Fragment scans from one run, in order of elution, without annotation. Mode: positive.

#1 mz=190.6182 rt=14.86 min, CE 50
strong (>30%): 84.0808 110.0714 86.0967 56.0302

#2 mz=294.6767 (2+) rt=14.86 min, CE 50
strong (>30%): 84.0807 228.4171
medium (5-30%): 197.1039 129.1024 214.1312 86.0964 70.0650 130.0870 110.0714 82.1492

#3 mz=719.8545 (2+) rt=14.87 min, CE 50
strong (>30%): 719.8544 228.4279 171.0770 634.8025 626.2928
medium (5-30%): 228.3961 984.4468 541.2557 175.1193 336.3225

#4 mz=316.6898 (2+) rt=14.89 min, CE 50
strong (>30%): 84.0807 228.4061
medium (5-30%): 228.4381 86.0966 70.0653 72.0810 112.0870 130.0865 74.0598 129.1022

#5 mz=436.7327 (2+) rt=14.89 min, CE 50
strong (>30%): 228.4031 129.1026 228.4346 331.2092
medium (5-30%): 372.7031 414.4353 795.6000 175.1183 401.6707 345.8063

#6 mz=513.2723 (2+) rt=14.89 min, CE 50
strong (>30%): 129.1020 228.4175
medium (5-30%): 769.3905 395.5162 154.0418 154.2702 704.6189 160.6736

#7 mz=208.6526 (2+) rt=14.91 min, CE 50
strong (>30%): 84.0807 70.0651
medium (5-30%): 86.0964 288.2027 175.1191 228.4076 84.0443 60.0557 181.0972 67.0542

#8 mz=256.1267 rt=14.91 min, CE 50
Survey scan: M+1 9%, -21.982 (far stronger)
strong (>30%): 84.0807 112.0758 211.1438 127.0863 99.0915 72.0808 256.1284 128.0318 184.7922 173.9029

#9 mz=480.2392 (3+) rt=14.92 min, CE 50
strong (>30%): 228.4260 578.2817 501.2398
medium (5-30%): 552.8628 241.5523 482.8478 243.3747

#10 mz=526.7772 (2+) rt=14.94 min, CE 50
strong (>30%): 228.4180 110.0714 775.8395 250.9646
medium (5-30%): 809.3867 179.4239 219.3947 399.0675 434.3532 642.9738

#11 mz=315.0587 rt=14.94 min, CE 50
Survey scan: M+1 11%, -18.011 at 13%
strong (>30%): 84.0445 170.0454 217.0825 214.1436 70.0285 136.9046

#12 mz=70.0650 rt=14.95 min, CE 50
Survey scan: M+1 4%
strong (>30%): 70.0650
weak (<5%): 43.0542

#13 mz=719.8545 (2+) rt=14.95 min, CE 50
strong (>30%): 719.8564 228.4309 634.8025
medium (5-30%): 171.0770 228.3991 626.2906 541.2560 984.4559 409.0542 261.5247

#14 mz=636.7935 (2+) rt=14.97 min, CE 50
strong (>30%): 228.4326 228.4002 171.0768 194.2500
medium (5-30%): 679.9807 631.2936 653.7127 179.1697

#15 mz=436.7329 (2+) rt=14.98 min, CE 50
strong (>30%): 228.4177 129.1022 331.2108 372.7020 446.2362
medium (5-30%): 175.1196 101.0707 115.0868 125.7367 129.9091

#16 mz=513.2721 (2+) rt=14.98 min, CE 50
strong (>30%): 228.4256 129.1026
medium (5-30%): 478.2046 769.3807 133.0402

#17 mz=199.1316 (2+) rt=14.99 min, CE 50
strong (>30%): 86.0963 84.0807 110.0711 156.0768
medium (5-30%): 69.0700 228.4144 72.0811 74.0965 114.0551 115.1863

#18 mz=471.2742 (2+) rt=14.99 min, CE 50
strong (>30%): 228.4105 110.0716 173.1286
medium (5-30%): 328.7728 173.1896 118.0578 656.9733 143.2082 140.6805 439.8485

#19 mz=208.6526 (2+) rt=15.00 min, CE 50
strong (>30%): 70.0650 228.4057 84.0443 84.0808
medium (5-30%): 228.4362 181.0970 63.6157 311.5676 140.3510 77.3745

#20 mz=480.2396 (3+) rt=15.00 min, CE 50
strong (>30%): 228.4093 184.5096 1077.0240
medium (5-30%): 392.7741 277.6456

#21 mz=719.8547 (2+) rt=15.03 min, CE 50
strong (>30%): 228.4079 719.8547 228.4393
medium (5-30%): 919.4380 955.6481 456.1303 322.1247 244.6008 351.9923 160.7342

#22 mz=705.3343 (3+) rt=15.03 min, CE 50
strong (>30%): 228.4028 228.4323 684.0002

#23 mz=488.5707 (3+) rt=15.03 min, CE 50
strong (>30%): 228.4178
medium (5-30%): 154.5223 195.4188 178.9833 203.2360 577.5842 321.0993 171.0779 182.3198

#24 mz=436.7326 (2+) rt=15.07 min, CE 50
strong (>30%): 228.4246 129.1024 372.7036 175.1188 331.2071 631.3548
medium (5-30%): 446.2361 396.1048 684.7497 284.4849

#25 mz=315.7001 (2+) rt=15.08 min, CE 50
strong (>30%): 84.0807
medium (5-30%): 228.4184 72.0809 502.3025 70.0651 158.0922 129.1024 98.4187 183.1112 175.1193

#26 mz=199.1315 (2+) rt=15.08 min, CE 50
strong (>30%): 228.4176 86.0965
medium (5-30%): 84.0808 110.0715 70.0654 74.0963 156.0769 68.5841 72.0812 55.1687

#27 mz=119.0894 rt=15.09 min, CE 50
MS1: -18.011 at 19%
strong (>30%): 73.0838 56.0576
medium (5-30%): 52.3490 44.5131 77.3876

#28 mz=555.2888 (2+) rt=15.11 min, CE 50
strong (>30%): 228.4301 228.3979
medium (5-30%): 127.0877 220.7005 1014.9785 472.8806

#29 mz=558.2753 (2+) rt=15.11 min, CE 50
strong (>30%): 228.4175
medium (5-30%): 744.4072 129.1021 331.2097 878.4521 145.0611 615.0322 402.3316 786.2525
weak (<5%): 242.9430

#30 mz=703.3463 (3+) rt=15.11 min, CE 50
strong (>30%): 228.4276 703.3549 228.3771
medium (5-30%): 228.3152 367.2534 406.7224 388.8513

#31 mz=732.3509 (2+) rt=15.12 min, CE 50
strong (>30%): 732.3520 228.4222 327.6405
medium (5-30%): 582.3014 528.6198 171.0753 183.2285

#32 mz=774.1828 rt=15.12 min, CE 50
strong (>30%): 228.4298 228.3988
medium (5-30%): 755.2311 293.2579 96.0640

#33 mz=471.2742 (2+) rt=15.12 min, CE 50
strong (>30%): 228.4263 110.0713 129.1021
medium (5-30%): 612.7195 120.6712 407.9479 392.0129 132.0181

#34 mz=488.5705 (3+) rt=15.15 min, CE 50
strong (>30%): 228.4056 228.4366
medium (5-30%): 319.7002 755.5318 304.6322 567.6353

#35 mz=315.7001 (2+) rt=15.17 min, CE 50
strong (>30%): 84.0807 228.4184 72.0808
medium (5-30%): 502.3015 70.0649 129.1019 462.7000 148.5449 69.7058 137.9108

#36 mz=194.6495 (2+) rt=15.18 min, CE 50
strong (>30%): 84.0807 86.0963 228.4179
medium (5-30%): 129.1025 130.0859
weak (<5%): 70.0651 98.0606 135.0446 119.4177 66.1981

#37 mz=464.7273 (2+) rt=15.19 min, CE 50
strong (>30%): 228.4016 228.4342 371.6994 129.1024
medium (5-30%): 196.1712 106.0056 825.8797 341.2124 665.6322 206.3918

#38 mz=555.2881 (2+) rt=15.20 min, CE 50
strong (>30%): 228.4242 127.0867
medium (5-30%): 781.3941 244.1661 301.1872 555.2873 866.4091 443.2357 129.1029 141.0865

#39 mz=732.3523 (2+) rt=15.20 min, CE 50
strong (>30%): 228.4234 732.3615
medium (5-30%): 582.2996 171.0769 950.4673 175.1204 674.8405

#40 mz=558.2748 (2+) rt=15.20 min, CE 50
strong (>30%): 228.4208 129.1025 331.2093 1049.2542 372.7061
medium (5-30%): 261.4200 962.6447 388.6189 187.6783 177.1413

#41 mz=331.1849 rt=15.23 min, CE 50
strong (>30%): 70.0651 128.0701 86.0963 84.0806 327.8585 82.0652 197.1877 67.0711 102.9268

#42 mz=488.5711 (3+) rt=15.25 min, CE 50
strong (>30%): 228.4173 639.8145
medium (5-30%): 171.0774 582.2996 390.6980 509.7934

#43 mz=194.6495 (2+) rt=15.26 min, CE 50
strong (>30%): 84.0807 86.0964
medium (5-30%): 228.4052 129.1026 228.4370 130.0862
weak (<5%): 70.0651 135.0436 147.1136 98.0595

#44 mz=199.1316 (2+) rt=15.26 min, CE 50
strong (>30%): 228.4175 84.0807
medium (5-30%): 110.0712 86.0965 72.0808 156.0768 74.0964 56.0495 69.0698 175.3302

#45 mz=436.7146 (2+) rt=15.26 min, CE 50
strong (>30%): 228.4290 228.3985 129.1017
medium (5-30%): 866.1576 761.8035

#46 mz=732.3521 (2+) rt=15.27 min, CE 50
strong (>30%): 732.3572 582.3029 228.4147
medium (5-30%): 171.0767 674.8407 950.4602 639.8162 582.8013 250.7404 1250.6143

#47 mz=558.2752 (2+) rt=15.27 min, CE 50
strong (>30%): 228.4161 129.1029
medium (5-30%): 446.2390 331.2088 452.8418 641.2715 163.5302 772.9837 129.0663 688.8574

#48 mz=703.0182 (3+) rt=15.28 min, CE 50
strong (>30%): 228.4174
medium (5-30%): 703.0200 1497.4559 2070.3564 171.0774 362.7082 384.1545 665.7515 432.2957 613.9772

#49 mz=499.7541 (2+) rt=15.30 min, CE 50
strong (>30%): 228.4033 228.4363
medium (5-30%): 127.0869 115.0872 643.3329 411.2546 457.9524 158.0982 683.4883 140.1931

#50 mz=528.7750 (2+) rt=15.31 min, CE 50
strong (>30%): 228.4231
medium (5-30%): 129.1022 127.0873 1054.4102 433.7762

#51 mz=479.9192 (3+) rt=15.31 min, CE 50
strong (>30%): 228.4287 228.3963
medium (5-30%): 414.4402

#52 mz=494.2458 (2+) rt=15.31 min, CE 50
strong (>30%): 228.4070 129.1024 730.3878 365.6967 617.3344
medium (5-30%): 228.4372 135.5007 144.5425 158.0921 451.3619

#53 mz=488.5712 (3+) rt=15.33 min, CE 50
strong (>30%): 228.4285 228.3965
medium (5-30%): 1452.2889 300.1097 500.9867 678.0128 455.9572 403.2107 190.6001

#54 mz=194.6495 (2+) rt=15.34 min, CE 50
strong (>30%): 228.4173 84.0808
medium (5-30%): 86.0968 70.0652 302.8211 66.1577 235.5557 98.0602 305.3310 102.6854

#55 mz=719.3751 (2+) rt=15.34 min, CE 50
strong (>30%): 228.4170 634.3254
medium (5-30%): 228.3593 228.4787 790.7346 614.2637 228.2985 228.6839

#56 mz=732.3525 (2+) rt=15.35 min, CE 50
strong (>30%): 228.4082 732.3470 582.2997 950.4691
medium (5-30%): 171.0768 1113.2638 152.3480 566.2703 606.2852

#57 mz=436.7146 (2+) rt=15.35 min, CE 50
strong (>30%): 228.4180
medium (5-30%): 629.2697 129.1038 601.2661 458.4699 325.9770 127.0863 501.2089 164.0981 183.7452

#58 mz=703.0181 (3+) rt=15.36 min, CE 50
strong (>30%): 228.4027 228.4360 703.0207
medium (5-30%): 255.1443 536.2795 830.6058 204.5047

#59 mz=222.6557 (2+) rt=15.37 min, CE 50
strong (>30%): 70.0650 86.0965 228.4000 228.4323 175.1190 60.0558
medium (5-30%): 112.0869 69.0696 76.0434 115.0862

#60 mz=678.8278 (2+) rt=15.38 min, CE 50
strong (>30%): 187.1083 228.4247 1234.3268 839.6383 513.5875 436.1540

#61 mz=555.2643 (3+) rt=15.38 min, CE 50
strong (>30%): 228.4335 228.4012
medium (5-30%): 605.7864 187.1082 591.7843 974.4686 1075.4121 164.9644 482.3119 186.4592

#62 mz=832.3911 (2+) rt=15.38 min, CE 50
strong (>30%): 832.3969 228.4297
medium (5-30%): 228.3989 823.3983 908.2297 454.2347 198.3806 200.4313

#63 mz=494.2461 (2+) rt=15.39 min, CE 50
strong (>30%): 129.1020 228.4149 432.2229 730.3785 617.3317 365.6966
medium (5-30%): 731.3797 186.1237 190.8113 171.0767

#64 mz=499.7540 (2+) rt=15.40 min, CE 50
strong (>30%): 228.4047 228.4369
medium (5-30%): 127.0874 115.0868 645.3360 128.0694 534.9180

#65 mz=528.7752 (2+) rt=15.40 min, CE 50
strong (>30%): 228.4268 129.1026 187.1081 841.4131
medium (5-30%): 690.9796 695.6147 789.6771 203.9228 275.9491

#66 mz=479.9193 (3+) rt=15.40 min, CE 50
strong (>30%): 228.4180
medium (5-30%): 1224.1637 656.0493 161.0011

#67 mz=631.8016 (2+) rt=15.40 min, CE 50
strong (>30%): 228.4300 228.3849 921.7959
medium (5-30%): 1128.0275 389.7859 228.3228 998.1035 661.5532 228.5013 778.7402

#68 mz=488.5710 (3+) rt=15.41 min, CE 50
strong (>30%): 228.4173 683.3466 582.3036
medium (5-30%): 207.1128 617.8463 152.0349 254.9317 383.0743

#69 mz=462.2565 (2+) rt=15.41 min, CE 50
strong (>30%): 455.2375 595.3318 228.4300 680.3438 127.0866 169.1095 129.1025 147.1135 244.1665 462.2562

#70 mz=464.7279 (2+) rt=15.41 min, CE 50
strong (>30%): 228.4178
medium (5-30%): 457.2897 371.6975 102.0544 159.0759 242.7669 232.9455 131.8123 154.7124 228.0712

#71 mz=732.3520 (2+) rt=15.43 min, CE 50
strong (>30%): 228.4333 228.4013 582.2997 732.3462 171.0772 639.8101 1024.8304
medium (5-30%): 211.4857 624.2962 664.0051

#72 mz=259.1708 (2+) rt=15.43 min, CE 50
strong (>30%): 84.0807
medium (5-30%): 228.4050 86.0965 228.4371 84.0445 70.0653 56.0494 130.0863 114.1279 129.1021

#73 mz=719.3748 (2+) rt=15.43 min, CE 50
strong (>30%): 228.4102 634.3213
medium (5-30%): 534.2626 625.0991 286.3081

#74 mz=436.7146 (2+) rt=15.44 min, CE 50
strong (>30%): 228.4104
medium (5-30%): 129.1027 501.2047 244.1663 629.2612 147.1134 133.8737 572.2372 127.0509 329.1585

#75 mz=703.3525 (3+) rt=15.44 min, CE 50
strong (>30%): 703.3544
medium (5-30%): 883.4570 255.1450 228.4276 152.0817 212.1378 190.0023 330.7519 232.4195 213.9498

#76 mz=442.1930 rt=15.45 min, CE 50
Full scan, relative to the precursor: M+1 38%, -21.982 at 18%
strong (>30%): 110.0714 156.0772 84.0809 314.0979 425.4198

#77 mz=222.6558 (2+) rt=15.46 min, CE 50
strong (>30%): 70.0651 228.4104
medium (5-30%): 60.0556 175.1191 166.1135 86.0966 112.0872 313.7439 72.2412 75.2773

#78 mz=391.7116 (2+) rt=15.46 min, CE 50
strong (>30%): 84.0807 228.4069 110.0712
medium (5-30%): 129.1020 620.1592 756.1966 94.8609

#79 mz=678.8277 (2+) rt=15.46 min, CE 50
strong (>30%): 228.4173
medium (5-30%): 1142.5826 236.3537 257.4954

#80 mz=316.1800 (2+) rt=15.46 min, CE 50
strong (>30%): 84.0805 70.0650 228.4133 72.0807 129.1024
medium (5-30%): 175.1161 239.1122 525.9890 187.8382

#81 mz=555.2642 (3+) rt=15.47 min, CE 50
strong (>30%): 228.4121
medium (5-30%): 187.1076 605.7863 725.3512 591.7906 356.9931 654.3000 386.6096 286.1399 407.0959

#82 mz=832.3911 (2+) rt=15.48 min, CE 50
strong (>30%): 832.3956
medium (5-30%): 228.4309 155.0823 540.2094 693.7257 487.5431

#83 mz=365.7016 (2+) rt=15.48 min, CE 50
strong (>30%): 228.4244
medium (5-30%): 86.0964 84.0445 112.0867 102.0549 115.0863 161.0514 136.0518 165.9226

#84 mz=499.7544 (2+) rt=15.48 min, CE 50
strong (>30%): 228.4170
medium (5-30%): 354.1422 144.0885 568.5795

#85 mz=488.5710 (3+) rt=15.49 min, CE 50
strong (>30%): 228.4173
medium (5-30%): 1179.6177 250.1001 222.4804 287.1932 159.1980 319.2227

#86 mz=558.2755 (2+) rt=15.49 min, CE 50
strong (>30%): 228.4123 730.3842 129.1025
medium (5-30%): 129.0658 365.6959 183.7803 262.4362 273.4254

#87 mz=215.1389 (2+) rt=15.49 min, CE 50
strong (>30%): 70.0650
medium (5-30%): 228.4166 72.0807 60.0555

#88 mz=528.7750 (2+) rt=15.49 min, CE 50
strong (>30%): 228.4053 129.1023 228.4358
medium (5-30%): 442.2919 270.3910

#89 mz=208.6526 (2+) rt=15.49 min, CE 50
strong (>30%): 70.0650 84.0806 86.0963
medium (5-30%): 181.0972 84.0446 228.4192 97.7822 157.1088 52.1284 121.7877

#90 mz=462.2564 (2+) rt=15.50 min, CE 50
strong (>30%): 455.2351 680.3474 595.3328 652.3582 169.1085 127.0868 462.2580 244.1665 228.4261 301.1870

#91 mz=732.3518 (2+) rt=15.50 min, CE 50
strong (>30%): 228.4238 732.3583
medium (5-30%): 950.4847 582.3002 1230.0405 941.4521 397.4777 420.9695 561.5751 309.4893

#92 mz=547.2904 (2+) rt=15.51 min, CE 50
strong (>30%): 228.4169 609.3149
medium (5-30%): 581.3115 181.8619 299.6492 261.2510

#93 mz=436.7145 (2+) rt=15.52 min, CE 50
strong (>30%): 228.4270
medium (5-30%): 228.3953 501.2004 257.1701 101.8068 147.1128 563.3572

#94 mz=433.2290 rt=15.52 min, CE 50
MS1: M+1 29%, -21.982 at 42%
strong (>30%): 84.0807 70.0652
medium (5-30%): 301.2233 212.0289

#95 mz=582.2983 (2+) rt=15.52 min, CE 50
strong (>30%): 582.3007 228.4182
medium (5-30%): 127.0863 950.4659 197.1039 227.6552 308.7149 158.2110

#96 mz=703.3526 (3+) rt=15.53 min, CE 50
strong (>30%): 228.4115 703.3514
medium (5-30%): 1951.8491 152.0821 883.4423 1963.0129 890.4135 1288.6644 171.0773 236.7554

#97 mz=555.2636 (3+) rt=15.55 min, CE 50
strong (>30%): 228.4052 187.1072 228.4359
medium (5-30%): 467.5808 343.8850

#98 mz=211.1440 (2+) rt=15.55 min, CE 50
strong (>30%): 228.4176 98.0600 70.0651
medium (5-30%): 211.1445 86.0965 72.0807 84.0446 126.0547 111.0552 183.1496

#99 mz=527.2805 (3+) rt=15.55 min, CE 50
strong (>30%): 228.4173
medium (5-30%): 654.8450 475.3730 230.6004 1186.4927

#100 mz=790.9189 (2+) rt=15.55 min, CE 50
strong (>30%): 228.4182 790.9244
medium (5-30%): 505.4543

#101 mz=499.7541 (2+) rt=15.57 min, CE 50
strong (>30%): 228.4174
weak (<5%): 135.7560 163.9157 369.7402 272.6230 284.8169 107.0686 109.7236 263.1730

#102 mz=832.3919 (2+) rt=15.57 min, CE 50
strong (>30%): 832.3984 228.4027 228.4325
medium (5-30%): 1553.6560 322.5149 167.5044

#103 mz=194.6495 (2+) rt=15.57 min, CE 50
strong (>30%): 84.0807 228.4116
medium (5-30%): 70.0652 86.0965 260.9106 216.4971 104.2520 53.3846 91.0056 105.9810

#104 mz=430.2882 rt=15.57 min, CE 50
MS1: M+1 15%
strong (>30%): 70.0649
medium (5-30%): 297.2724 115.0872 208.9210

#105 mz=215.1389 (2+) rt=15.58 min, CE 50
strong (>30%): 70.0650
medium (5-30%): 228.4172
weak (<5%): 215.1399 116.0706

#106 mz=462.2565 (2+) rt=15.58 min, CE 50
strong (>30%): 455.2375 595.3335 680.3436 127.0865 129.1022 244.1678 155.0810 301.1859 462.2537 652.3544

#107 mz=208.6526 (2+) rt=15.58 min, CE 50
strong (>30%): 70.0650 84.0807 228.4238
medium (5-30%): 84.0444 86.0963 181.0982 53.8769 312.0009 157.1081 112.0866

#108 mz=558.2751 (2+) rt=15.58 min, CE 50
strong (>30%): 228.4175
medium (5-30%): 129.1028 228.4427 730.3785 1105.0551 432.0065
weak (<5%): 406.2488

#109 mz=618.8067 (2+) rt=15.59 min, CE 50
strong (>30%): 618.8081 228.4128 707.4408 649.3985 719.6221 553.3650 659.4061
medium (5-30%): 160.9767

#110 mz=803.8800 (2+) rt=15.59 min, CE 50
strong (>30%): 228.4281 803.8857 228.4467 228.3807
medium (5-30%): 151.0520 1483.3696 193.3590 228.4884 662.2025 189.8035

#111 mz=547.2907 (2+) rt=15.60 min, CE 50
strong (>30%): 609.3118 228.4018 129.1029 228.4342 581.3171 127.0865
medium (5-30%): 187.3124 145.5607 541.1970 470.7262

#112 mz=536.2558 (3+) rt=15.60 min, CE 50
strong (>30%): 228.4301 228.3978
medium (5-30%): 1216.0559 301.7433 518.0839

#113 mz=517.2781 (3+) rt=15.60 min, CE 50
strong (>30%): 228.4084 228.3869 228.4558 680.3693
medium (5-30%): 1126.5369 538.6490 154.5709 358.9037 219.5838 491.4552

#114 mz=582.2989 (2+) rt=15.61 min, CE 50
strong (>30%): 582.2991 197.1032
medium (5-30%): 171.0764 127.0868 143.0812 950.4731 683.3506 228.4103 390.7039 175.1190

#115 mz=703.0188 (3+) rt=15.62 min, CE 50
strong (>30%): 703.0170 228.4266 152.0820 171.0753 1081.0660 872.0980 228.4023
medium (5-30%): 326.6610 480.3877 150.8737

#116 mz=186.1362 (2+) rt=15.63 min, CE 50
strong (>30%): 84.0807
medium (5-30%): 86.0963 228.4168 69.0700 56.0495
weak (<5%): 129.1022

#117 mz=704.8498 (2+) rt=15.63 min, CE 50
strong (>30%): 228.4170 704.8532
medium (5-30%): 187.1088 480.9713 194.7476 260.4332 338.5591 649.2065 200.7038

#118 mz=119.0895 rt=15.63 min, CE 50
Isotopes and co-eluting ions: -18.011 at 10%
strong (>30%): 73.0840 72.0808
medium (5-30%): 90.1349 74.7833 56.0491 56.6395 54.5524 77.6580 84.3371 44.7533

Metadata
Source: Escherichia coli
MS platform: Thermo Orbitrap Exploris 240
Dose: 4x MIC
Strain: clinical isolate
Material: culture supernatant
Time: 2 h
Project: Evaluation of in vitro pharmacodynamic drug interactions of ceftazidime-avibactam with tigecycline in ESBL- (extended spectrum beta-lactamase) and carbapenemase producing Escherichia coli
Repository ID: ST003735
